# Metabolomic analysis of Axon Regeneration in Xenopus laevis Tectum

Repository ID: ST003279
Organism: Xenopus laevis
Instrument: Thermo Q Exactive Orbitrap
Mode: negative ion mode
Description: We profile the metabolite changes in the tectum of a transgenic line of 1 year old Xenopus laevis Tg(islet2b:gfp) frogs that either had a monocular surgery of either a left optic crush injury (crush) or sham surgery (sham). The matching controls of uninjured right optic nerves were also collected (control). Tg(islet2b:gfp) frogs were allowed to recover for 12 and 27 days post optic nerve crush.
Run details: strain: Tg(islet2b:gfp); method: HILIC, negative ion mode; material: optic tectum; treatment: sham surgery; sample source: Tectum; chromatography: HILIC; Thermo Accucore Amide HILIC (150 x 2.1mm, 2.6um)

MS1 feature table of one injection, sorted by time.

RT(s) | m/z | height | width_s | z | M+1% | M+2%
364 | 132.8669 | 5.0e3 | 9 | - | - | -
364 | 384.9359 | 3.9e3 | 7 | - | - | -
364 | 225.0614 | 3.9e3 | 13 | - | - | -
364 | 452.9235 | 1.6e3 | 9 | - | - | -
367 | 789.5831 | 2.1e3 | 10 | - | - | -
368 | 87.7339 | 1.4e3 | 7 | - | - | -
369 | 160.8413 | 1.8e4 | 5 | - | - | -
369 | 248.9606 | 1.6e4 | 6 | - | - | -
369 | 162.8383 | 1.6e4 | 5 | - | - | -
369 | 190.9279 | 8.6e3 | 10 | - | - | -
369 | 170.8702 | 6.5e3 | 7 | - | - | -
369 | 238.9317 | 6.4e3 | 5 | - | - | -
369 | 164.8354 | 5.8e3 | 4 | - | - | -
369 | 127.0003 | 3.9e3 | 5 | - | - | -
369 | 134.8639 | 3.8e3 | 4 | - | - | -
369 | 215.0326 | 3.1e3 | 6 | - | - | -
369 | 240.9287 | 2.8e3 | 13 | - | - | -
369 | 189.9311 | 2.6e3 | 5 | - | - | -
369 | 87.7300 | 1.5e3 | 22 | - | - | -
371 | 102.9557 | 2.9e4 | 4 | - | - | -
371 | 172.0873 | 2.0e4 | 7 | - | - | -
371 | 105.0182 | 1.7e4 | 5 | - | - | -
371 | 92.0058 | 1.4e4 | 8 | - | - | -
371 | 196.9466 | 1.0e4 | 6 | - | - | -
371 | 208.0644 | 8.5e3 | 8 | - | - | -
371 | 89.0232 | 6.6e3 | 7 | - | - | -
371 | 92.9268 | 6.0e3 | 5 | - | - | -
371 | 218.0933 | 4.6e3 | 6 | - | - | -
371 | 306.9195 | 4.0e3 | 7 | - | - | -
371 | 258.9162 | 4.0e3 | 6 | - | - | -
371 | 210.0614 | 2.9e3 | 13 | - | - | -
371 | 248.8871 | 2.5e3 | 8 | - | - | -
371 | 789.5660 | 1.4e3 | 9 | - | - | -
377 | 87.7301 | 1.6e3 | 9 | - | - | -
378 | 128.9585 | 1.3e4 | 3 | - | - | -
379 | 105.0181 | 1.0e4 | 3 | - | - | -
379 | 104.9527 | 7.3e3 | 3 | - | - | -
379 | 132.8669 | 4.4e3 | 4 | - | - | -
382 | 80.9736 | 3.4e4 | 6 | - | - | -
383 | 102.9557 | 2.5e4 | 5 | - | - | -
383 | 82.9707 | 1.5e4 | 5 | - | - | -
383 | 105.0182 | 1.4e4 | 5 | - | - | -
383 | 89.0232 | 7.9e3 | 4 | - | - | -
383 | 196.9465 | 7.3e3 | 5 | - | - | -
383 | 82.9529 | 7.3e3 | 10 | - | - | -
383 | 92.9268 | 5.9e3 | 8 | - | - | -
383 | 218.0933 | 4.8e3 | 5 | - | - | -
383 | 137.0082 | 4.6e3 | 9 | - | - | -
383 | 94.9239 | 3.8e3 | 12 | - | - | -
383 | 134.8639 | 3.1e3 | 12 | - | - | -
383 | 254.9058 | 2.5e3 | 14 | - | - | -
383 | 84.9499 | 2.2e3 | 8 | - | - | -
383 | 296.8907 | 1.7e3 | 7 | - | - | -
383 | 135.0289 | 1.5e3 | 12 | - | - | -
383 | 87.7313 | 1.5e3 | 39 | - | - | -
384 | 172.0873 | 3.2e4 | 5 | 1 | 12 | -
384 | 248.9605 | 2.6e4 | 5 | - | - | -
384 | 196.0723 | 2.5e4 | 5 | - | - | -
384 | 128.9586 | 2.0e4 | 5 | - | - | -
384 | 164.8354 | 1.5e4 | 4 | - | - | -
384 | 208.0643 | 1.4e4 | 5 | 1 | 10 | 28
384 | 170.9435 | 1.3e4 | 5 | - | - | -
384 | 170.8701 | 1.2e4 | 4 | - | - | -
384 | 316.9481 | 1.1e4 | 5 | - | - | -
384 | 238.9316 | 1.0e4 | 5 | - | - | -
384 | 132.8669 | 1.0e4 | 4 | - | - | -
384 | 172.8672 | 7.3e3 | 6 | - | - | -
384 | 264.9347 | 6.6e3 | 5 | - | - | -
384 | 127.0003 | 5.6e3 | 5 | - | - | -
384 | 264.0605 | 5.4e3 | 5 | - | - | -
384 | 258.9161 | 5.4e3 | 5 | - | - | -
384 | 332.9223 | 4.9e3 | 5 | - | - | -
384 | 384.9359 | 4.6e3 | 5 | - | - | -
384 | 172.9406 | 3.9e3 | 6 | - | - | -
384 | 136.8620 | 3.9e3 | 5 | - | - | -
384 | 174.9554 | 3.9e3 | 7 | - | - | -
384 | 157.0110 | 3.9e3 | 5 | - | - | -
384 | 306.9194 | 3.8e3 | 5 | - | - | -
384 | 118.9297 | 3.6e3 | 8 | - | - | -
384 | 240.9287 | 3.1e3 | 8 | - | - | -
384 | 189.9310 | 3.1e3 | 6 | - | - | -
384 | 326.9037 | 3.1e3 | 18 | - | - | -
384 | 194.9882 | 2.8e3 | 12 | - | - | -
384 | 158.8459 | 2.8e3 | 3 | - | - | -
384 | 221.0527 | 2.6e3 | 12 | - | - | -
384 | 129.9748 | 2.2e3 | 8 | - | - | -
384 | 230.8999 | 2.1e3 | 6 | - | - | -
384 | 330.9640 | 1.8e3 | 22 | - | - | -
384 | 231.0817 | 1.6e3 | 7 | - | - | -
384 | 119.0339 | 1.4e3 | 8 | - | - | -
389 | 162.8383 | 4.0e4 | 4 | - | - | -
389 | 196.0723 | 2.5e4 | 4 | 1 | 9 | -
389 | 248.9605 | 2.2e4 | 4 | - | - | -
389 | 128.9586 | 1.9e4 | 4 | - | - | -
389 | 102.9556 | 1.4e4 | 3 | - | - | -
389 | 164.8354 | 1.4e4 | 5 | - | - | -
389 | 170.8702 | 1.1e4 | 6 | - | - | -
389 | 190.9280 | 1.1e4 | 4 | - | - | -
389 | 316.9482 | 9.3e3 | 4 | - | - | -
389 | 105.0182 | 7.6e3 | 4 | - | - | -
